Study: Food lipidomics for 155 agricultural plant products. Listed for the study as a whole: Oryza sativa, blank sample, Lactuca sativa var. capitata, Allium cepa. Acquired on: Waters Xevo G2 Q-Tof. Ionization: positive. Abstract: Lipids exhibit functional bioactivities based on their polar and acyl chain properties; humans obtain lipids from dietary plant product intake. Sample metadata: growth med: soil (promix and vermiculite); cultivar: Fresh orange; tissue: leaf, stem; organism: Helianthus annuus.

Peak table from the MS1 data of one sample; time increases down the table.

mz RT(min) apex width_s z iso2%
118.088 0.25 1.6e4 3 1 -
156.043 0.25 1.3e4 3 - -
136.063 0.27 2.0e3 5 - -
419.145 0.29 5.4e4 5 1 -
435.212 0.29 2.7e4 8 - -
417.129 0.29 1.8e4 7 1 -
181.087 0.29 1.1e4 8 1 -
381.092 0.29 8.3e3 6 - -
360.163 0.29 4.3e3 8 - -
437.215 0.29 3.0e3 10 - -
403.114 0.29 2.8e3 8 - -
401.138 0.29 2.8e3 5 - -
393.204 0.29 2.1e3 4 - -
231.139 0.32 3.1e3 8 - -
301.215 0.32 2.9e3 13 - -
265.195 0.32 2.1e3 14 - -
367.175 0.32 2.0e3 10 - -
363.179 0.36 8.5e4 10 1 -
343.153 0.36 6.9e4 10 1 -
381.189 0.36 5.2e4 8 1 -
263.128 0.36 4.8e4 8 1 -
379.174 0.36 4.5e4 10 1 -
245.118 0.36 3.3e4 10 1 -
227.107 0.36 3.0e4 10 1 -
243.102 0.36 2.4e4 8 1 -
398.216 0.36 2.3e4 9 1 -
361.164 0.36 2.1e4 8 - -
261.112 0.36 2.1e4 8 - -
215.108 0.36 1.4e4 9 - -
345.167 0.36 1.3e4 10 - -
325.143 0.36 1.3e4 10 1 -
361.090 0.36 1.1e4 9 - -
331.081 0.36 1.0e4 12 1 -
281.138 0.36 7.6e3 9 - -
365.192 0.36 6.9e3 13 1 -
225.092 0.36 5.8e3 8 - -
396.200 0.36 5.5e3 10 - -
233.117 0.36 5.4e3 8 - -
199.113 0.36 4.9e3 7 - -
403.171 0.36 4.8e3 10 - -
279.123 0.36 3.3e3 9 - -
181.102 0.36 3.3e3 9 - -
197.097 0.36 3.1e3 10 - -
301.068 0.36 2.7e3 8 - -
349.165 0.36 2.5e3 9 - -
231.102 0.36 2.4e3 11 - -
781.333 0.36 2.3e3 9 - -
185.097 0.36 2.3e3 9 - -
315.086 0.36 2.2e3 13 - -
183.118 0.36 2.1e3 9 - -
169.101 0.36 2.0e3 8 - -
287.096 0.36 1.8e3 13 - -
317.067 0.36 1.7e3 9 - -
171.115 0.36 1.6e3 10 - -
247.134 0.36 1.5e3 14 - -
217.123 0.39 2.8e3 12 - -
346.176 0.39 1.8e3 10 - -
361.235 0.39 1.7e3 9 - -
345.096 0.43 8.1e4 8 1 -
301.107 0.43 4.0e4 8 1 3
375.106 0.43 1.1e4 8 - -
219.175 0.46 1.8e3 8 - -
285.221 0.50 3.8e3 15 - -
403.244 0.50 2.3e3 9 - -
163.076 0.53 7.1e3 8 - -
177.091 0.53 5.9e3 8 1 -
175.076 0.53 4.8e3 12 - -
267.208 0.53 2.2e3 17 - -
137.060 0.53 1.8e3 6 - -
231.138 0.54 4.4e4 8 1 -
249.149 0.54 3.2e4 8 1 -
221.156 0.54 1.5e3 6 - -
151.076 0.56 3.8e3 8 1 -
189.091 0.56 2.9e3 8 1 -
267.211 0.56 2.0e3 13 - -
233.151 0.58 1.9e3 17 1 -
275.201 0.59 1.8e3 8 - -
267.185 0.64 1.6e3 2 - -
269.203 0.67 2.1e3 3 - -
213.149 0.74 1.5e3 9 - -
269.201 0.78 4.1e3 4 - -
758.369 0.79 1.5e3 7 - -
267.185 0.79 5.8e3 6 - -
268.191 0.81 2.9e3 3 - -
227.164 0.92 2.2e3 8 - -
452.321 0.97 1.6e3 8 - -
599.407 1.12 1.7e3 9 - -
309.118 1.25 3.7e3 6 - -
316.284 1.27 4.9e3 6 1 -
279.160 1.27 2.3e3 5 1 -
149.024 1.29 7.3e3 6 - -
281.164 1.34 1.8e3 5 - -
1000.054 1.40 1.7e3 4 - -
518.323 1.41 3.6e3 11 - -
999.802 1.41 1.7e3 4 2 -
999.553 1.43 1.8e3 5 1 -
318.300 1.50 3.3e3 6 - -
497.309 1.51 4.8e3 7 - -
335.256 1.51 2.3e3 5 1 -
1051.605 1.51 1.7e3 4 - -
